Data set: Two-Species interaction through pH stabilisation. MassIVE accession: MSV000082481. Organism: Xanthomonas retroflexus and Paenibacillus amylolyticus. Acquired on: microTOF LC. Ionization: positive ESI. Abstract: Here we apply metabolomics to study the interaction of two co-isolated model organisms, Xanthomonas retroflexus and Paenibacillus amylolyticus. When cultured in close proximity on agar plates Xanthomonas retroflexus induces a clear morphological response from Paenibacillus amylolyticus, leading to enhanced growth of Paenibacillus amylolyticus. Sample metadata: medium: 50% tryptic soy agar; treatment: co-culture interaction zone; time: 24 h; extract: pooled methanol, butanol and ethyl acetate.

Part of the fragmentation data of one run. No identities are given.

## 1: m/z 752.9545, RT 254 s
> 183.1560 4;
> 195.1202 3;
> 197.1357 4;
> 211.1515 6;
> 263.1443 76;
> 264.1479 11;
> 296.2036 3;
> 308.2033 4;
> 360.1953 100;
> 361.1970 20;
> 362.2014 3;
> 409.2444 4;
> 638.3541 5;
> 751.4368 3

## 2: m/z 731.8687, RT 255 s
> 129.1119 7;
> 169.1431 6;
> 197.1368 5;
> 209.1006 5;
> 217.1391 20;
> 226.1602 29;
> 227.1645 8;
> 245.1313 7;
> 263.1441 100;
> 264.1471 16;
> 326.1744 10;
> 340.1359 8;
> 389.2180 5;
> 714.3822 5

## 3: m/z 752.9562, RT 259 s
> 126.0627 2;
> 183.1560 3;
> 197.1357 3;
> 211.1507 4;
> 263.1450 55;
> 264.1469 8;
> 308.2010 4;
> 360.1951 100;
> 361.1980 22;
> 362.2017 3;
> 409.2453 4;
> 537.3077 3;
> 638.3562 5;
> 751.4385 2

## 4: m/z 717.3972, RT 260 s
> 169.1415 17;
> 245.1210 100;
> 246.1245 10;
> 296.2021 12;
> 310.1445 23;
> 342.1852 18;
> 381.2167 33;
> 409.2118 55;
> 410.2172 12;
> 455.2664 20;
> 480.2849 11;
> 508.2760 29;
> 583.3242 33;
> 584.3246 10

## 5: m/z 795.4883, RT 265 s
> 183.1581 58;
> 199.1135 63;
> 209.0993 60;
> 211.1501 64;
> 227.1105 47;
> 231.1758 100;
> 280.1713 87;
> 308.1641 48;
> 324.2319 41;
> 326.1758 74;
> 393.2498 54;
> 439.2611 37;
> 441.3065 56;
> 552.3258 37

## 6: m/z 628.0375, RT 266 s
> 136.0843 76;
> 169.1408 47;
> 181.1035 77;
> 183.1557 16;
> 197.1351 23;
> 211.1488 12;
> 231.1767 33;
> 258.1068 12;
> 275.1111 25;
> 292.1339 100;
> 293.1391 15;
> 393.2344 12;
> 410.2499 12;
> 421.1750 36

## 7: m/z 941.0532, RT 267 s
> 136.0832 44;
> 169.1404 19;
> 181.1035 38;
> 183.1569 14;
> 197.1351 18;
> 211.1510 20;
> 231.1764 21;
> 275.1094 20;
> 292.1340 100;
> 293.1362 15;
> 324.2310 16;
> 421.1743 90;
> 422.1752 18;
> 441.3087 38

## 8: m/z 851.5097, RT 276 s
> 169.1404 58;
> 183.1560 28;
> 197.1353 14;
> 211.1506 28;
> 231.1761 41;
> 324.2313 17;
> 338.1387 56;
> 409.2104 60;
> 410.2173 12;
> 437.2047 100;
> 438.2072 21;
> 441.3091 26;
> 550.2874 23;
> 607.3080 10

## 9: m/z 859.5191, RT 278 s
> 169.1407 44;
> 183.1560 22;
> 197.1344 10;
> 211.1503 24;
> 231.1760 43;
> 324.2324 17;
> 338.1389 48;
> 409.2103 52;
> 437.2047 100;
> 438.2070 19;
> 441.3087 32;
> 550.2870 25;
> 607.3088 10;
> 630.8435 10

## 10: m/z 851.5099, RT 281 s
> 169.1399 43;
> 183.1564 24;
> 197.1351 11;
> 211.1500 27;
> 231.1758 45;
> 324.2320 19;
> 338.1382 53;
> 409.2103 63;
> 410.2135 10;
> 437.2044 100;
> 438.2070 23;
> 441.3099 30;
> 550.2866 25;
> 551.2855 11

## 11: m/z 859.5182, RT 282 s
> 169.1405 44;
> 183.1572 23;
> 211.1509 30;
> 231.1767 58;
> 324.2315 29;
> 338.1384 50;
> 409.2098 58;
> 437.2041 100;
> 438.2056 23;
> 441.3084 41;
> 442.3140 13;
> 517.8121 11;
> 550.2888 27;
> 630.8443 12

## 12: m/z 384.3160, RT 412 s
> 124.1208 9;
> 152.1141 10;
> 170.1230 29;
> 171.1265 4;
> 198.1162 8;
> 216.1280 3;
> 284.2613 3;
> 338.3077 100;
> 339.3106 19;
> 340.3128 4;
> 384.3154 13

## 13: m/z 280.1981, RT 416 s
> 152.0681 32;
> 165.0771 31;
> 166.0836 16;
> 167.0916 100;
> 168.0951 14;
> 176.0691 21;
> 177.0765 57;
> 178.0836 95;
> 179.0892 30;
> 194.0785 26;
> 195.0850 69;
> 196.0930 12;
> 205.0787 18;
> 223.0804 34

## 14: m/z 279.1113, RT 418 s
> 152.0694 23;
> 165.0758 31;
> 166.0816 18;
> 167.0937 100;
> 168.0972 15;
> 176.0681 8;
> 177.0756 53;
> 178.0836 67;
> 179.0876 26;
> 194.0794 33;
> 195.0868 75;
> 196.0899 15;
> 205.0762 20;
> 223.0815 27

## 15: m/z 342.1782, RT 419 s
> 167.0926 42;
> 168.0938 10;
> 177.0765 10;
> 178.0838 18;
> 179.0912 28;
> 194.0800 5;
> 195.0854 40;
> 196.0926 5;
> 205.0725 16;
> 223.0809 100;
> 224.0866 16;
> 233.0650 15;
> 234.0694 5;
> 251.0791 16

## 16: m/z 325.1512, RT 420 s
> 152.0694 21;
> 165.0761 23;
> 167.0924 100;
> 168.0974 14;
> 177.0760 41;
> 178.0843 53;
> 179.0910 52;
> 194.0787 22;
> 195.0867 83;
> 196.0900 13;
> 205.0735 65;
> 223.0804 77;
> 224.0849 18;
> 233.0673 17

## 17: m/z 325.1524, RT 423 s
> 165.0762 17;
> 167.0924 100;
> 168.0958 12;
> 177.0770 46;
> 178.0846 71;
> 179.0904 41;
> 194.0794 21;
> 195.0855 86;
> 196.0906 13;
> 205.0723 85;
> 206.0748 15;
> 223.0808 79;
> 224.0850 18;
> 233.0674 22

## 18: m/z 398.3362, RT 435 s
> 98.0682 4;
> 127.0462 2;
> 128.0795 4;
> 138.1361 13;
> 156.0734 4;
> 166.1292 6;
> 184.1399 28;
> 185.1429 3;
> 212.1339 5;
> 230.1451 4;
> 284.2643 2;
> 352.3249 100;
> 353.3289 22;
> 354.3333 3

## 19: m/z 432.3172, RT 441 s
> 98.0675 2;
> 119.0868 2;
> 172.1190 13;
> 200.1129 15;
> 218.1239 52;
> 219.1265 7;
> 246.1175 11;
> 247.1205 2;
> 264.1266 3;
> 386.3074 100;
> 387.3108 24;
> 388.3123 3

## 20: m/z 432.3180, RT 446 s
> 119.0809 3;
> 120.0874 3;
> 172.1199 13;
> 173.1172 2;
> 200.1116 13;
> 218.1239 56;
> 219.1279 6;
> 246.1174 12;
> 264.1300 3;
> 284.2622 4;
> 386.3075 100;
> 387.3120 24;
> 388.3131 4;
> 432.3123 16

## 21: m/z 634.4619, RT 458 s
> 121.0745 8;
> 133.0936 13;
> 147.0880 12;
> 149.1009 6;
> 165.0990 12;
> 177.1201 10;
> 193.1305 5;
> 209.1254 9;
> 247.2117 81;
> 248.2143 18;
> 273.2261 8;
> 289.2546 6;
> 291.2361 100;
> 292.2388 21

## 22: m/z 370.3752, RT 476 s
> 100.1207 29;
> 142.1671 100;
> 143.1704 6;
> 202.1840 24;
> 203.1871 4;
> 327.0807 5;
> 370.3718 49

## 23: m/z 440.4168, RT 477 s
> 102.1027 8;
> 283.2671 71;
> 284.2721 7;
> 300.2961 11;
> 340.3245 100;
> 341.3288 26;
> 440.4117 25

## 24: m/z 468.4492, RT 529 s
> 102.1011 8;
> 311.2990 77;
> 312.3018 18;
> 313.3020 3;
> 328.3256 16;
> 329.3300 4;
> 368.3552 100;
> 369.3578 25;
> 370.3610 4;
> 468.4442 26

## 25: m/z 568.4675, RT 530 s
> 102.1008 8;
> 123.1245 4;
> 311.2979 33;
> 312.3016 7;
> 328.3236 4;
> 368.3534 100;
> 369.3579 25;
> 370.3641 3;
> 394.3684 7

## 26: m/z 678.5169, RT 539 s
> 163.1200 6;
> 239.2415 11;
> 267.1287 17;
> 268.1310 9;
> 268.2685 11;
> 299.2628 6;
> 323.1910 19;
> 324.1920 16;
> 415.1772 7;
> 535.4691 16;
> 536.4783 6;
> 537.4838 100;
> 538.4915 31;
> 539.4950 8

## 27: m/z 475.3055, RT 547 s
> 251.0525 100;
> 252.0546 12;
> 269.0674 2;
> 307.1141 94;
> 308.1179 14;
> 309.1199 2;
> 363.1747 60;
> 364.1806 10

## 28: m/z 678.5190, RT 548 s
> 123.1256 5;
> 239.2411 7;
> 268.2694 9;
> 299.2634 7;
> 313.2847 7;
> 535.4700 13;
> 536.4758 6;
> 537.4901 100;
> 538.4908 35;
> 539.4985 5

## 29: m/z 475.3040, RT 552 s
> 147.1273 3;
> 251.0525 93;
> 252.0546 13;
> 307.1134 100;
> 308.1158 21;
> 363.1738 74;
> 364.1762 14

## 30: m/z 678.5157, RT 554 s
> 109.1108 5;
> 123.1237 10;
> 137.1387 5;
> 239.2414 5;
> 268.2705 8;
> 282.2845 4;
> 299.2606 6;
> 313.2798 6;
> 535.4669 10;
> 536.4781 6;
> 537.4871 100;
> 538.4915 30;
> 539.4943 7

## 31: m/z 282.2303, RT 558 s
> 106.0727 2;
> 134.1043 38;
> 135.1093 3;
> 169.0940 1;
> 170.1026 1;
> 210.1350 10;
> 211.1402 13;
> 212.1421 2;
> 224.1491 1;
> 282.2261 100

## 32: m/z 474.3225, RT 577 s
> 250.0676 28;
> 251.0653 6;
> 306.1301 55;
> 307.1232 13;
> 362.1915 100;
> 363.1936 25;
> 364.1949 4;
> 418.2535 7;
> 419.2466 3

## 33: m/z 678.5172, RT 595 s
> 95.0938 4;
> 137.1379 3;
> 225.2255 4;
> 239.2432 7;
> 268.2705 10;
> 282.2885 3;
> 299.2599 5;
> 313.2794 10;
> 535.4674 12;
> 536.4750 5;
> 537.4866 100;
> 538.4919 36;
> 539.4963 7

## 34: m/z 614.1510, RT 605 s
> 223.0697 65;
> 225.0488 96;
> 281.0548 26;
> 299.0651 60;
> 300.0656 19;
> 341.0205 23;
> 344.9794 43;
> 359.0298 100;
> 360.0329 24;
> 400.9857 25;
> 415.0366 40;
> 416.0370 20;
> 418.9955 35;
> 475.0056 19

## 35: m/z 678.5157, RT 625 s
> 109.1094 4;
> 123.1242 6;
> 239.2433 7;
> 268.2662 8;
> 282.2833 6;
> 299.2613 8;
> 300.2652 3;
> 313.2797 6;
> 535.4690 13;
> 536.4723 5;
> 537.4870 100;
> 538.4902 41;
> 539.4947 7

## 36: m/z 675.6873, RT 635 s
> 114.1012 5;
> 121.1107 4;
> 135.1259 4;
> 149.1406 5;
> 226.2233 4;
> 268.2683 4;
> 282.2833 5;
> 303.3081 23;
> 304.3135 5;
> 321.3188 32;
> 322.3232 8;
> 338.3453 100;
> 339.3477 28;
> 537.4880 7

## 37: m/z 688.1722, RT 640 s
> 223.0687 63;
> 225.0501 57;
> 281.0555 38;
> 299.0660 80;
> 344.9791 40;
> 355.0714 39;
> 359.0288 48;
> 400.9856 95;
> 401.9838 38;
> 415.0369 72;
> 416.0355 34;
> 418.9969 100;
> 419.9967 45;
> 489.0540 33

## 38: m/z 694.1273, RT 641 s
> 223.0697 14;
> 234.1541 30;
> 299.0642 18;
> 299.2607 17;
> 301.0656 21;
> 402.9832 17;
> 418.0345 18;
> 420.9975 25;
> 421.9943 15;
> 523.4733 35;
> 549.4897 33;
> 550.4914 33;
> 551.4995 100;
> 552.5064 37

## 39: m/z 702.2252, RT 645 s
> 223.0684 32;
> 225.0488 24;
> 267.0034 13;
> 281.0548 19;
> 285.0139 34;
> 299.0657 49;
> 300.0658 12;
> 341.0200 18;
> 355.0713 100;
> 356.0715 32;
> 357.0697 16;
> 359.0298 45;
> 360.0310 12;
> 429.0891 11

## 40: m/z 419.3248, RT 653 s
> 149.0325 100;
> 407.2958 46;
> 417.3162 46

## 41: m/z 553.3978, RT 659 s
> 225.0473 47;
> 299.0674 36;
> 551.3794 100

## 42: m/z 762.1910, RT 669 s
> 149.0524 32;
> 223.0689 50;
> 225.0500 42;
> 281.0552 33;
> 299.0663 70;
> 355.0712 67;
> 359.0302 32;
> 400.9861 98;
> 401.9852 34;
> 415.0374 38;
> 418.9965 100;
> 419.9972 42;
> 475.0031 48;
> 489.0567 45

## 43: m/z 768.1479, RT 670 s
> 223.0732 10;
> 225.0552 11;
> 299.0659 18;
> 301.0612 11;
> 355.0745 11;
> 357.0692 22;
> 358.0729 11;
> 402.9815 19;
> 403.9819 10;
> 418.9984 15;
> 419.9997 14;
> 420.9960 17;
> 477.0040 11;
> 768.1367 100

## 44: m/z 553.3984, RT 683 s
> 263.2025 7;
> 312.1763 3;
> 313.1838 100;
> 314.1870 17;
> 315.1828 6

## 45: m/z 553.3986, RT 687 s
> 263.2054 4;
> 312.1781 4;
> 313.1834 100;
> 314.1885 27;
> 315.1844 7;
> 550.6293 4;
> 551.3853 3;
> 553.3911 13

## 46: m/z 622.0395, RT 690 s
> 331.9582 31;
> 393.9663 27;
> 477.9905 32;
> 540.0016 100;
> 558.0184 25

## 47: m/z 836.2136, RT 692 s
> 223.0686 34;
> 225.0490 22;
> 239.0991 23;
> 281.0538 24;
> 299.0662 49;
> 355.0713 100;
> 356.0728 32;
> 359.0305 48;
> 400.9865 50;
> 415.0380 29;
> 418.9977 61;
> 475.0032 70;
> 476.0029 32;
> 489.0559 29

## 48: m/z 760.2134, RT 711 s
> 223.0686 48;
> 224.0709 11;
> 225.0496 32;
> 267.0047 11;
> 281.0543 31;
> 285.0143 29;
> 299.0667 62;
> 300.0665 23;
> 301.0640 12;
> 355.0710 100;
> 356.0721 29;
> 357.0704 19;
> 359.0315 14;
> 429.0896 16

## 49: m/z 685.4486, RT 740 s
> 609.4025 5;
> 685.4398 100

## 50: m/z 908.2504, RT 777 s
> 223.0682 30;
> 225.0505 17;
> 281.0535 13;
> 285.0174 18;
> 299.0674 47;
> 300.0657 15;
> 301.0654 9;
> 355.0717 100;
> 356.0699 22;
> 357.0691 14;
> 359.0293 38;
> 360.0321 12;
> 371.1005 18;
> 429.0882 21

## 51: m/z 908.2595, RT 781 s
> 223.0680 31;
> 225.0502 17;
> 281.0536 23;
> 285.0140 18;
> 299.0644 48;
> 341.0187 14;
> 355.0694 100;
> 356.0742 30;
> 357.0691 27;
> 359.0300 46;
> 360.0291 14;
> 361.0276 12;
> 371.0997 21;
> 429.0885 31
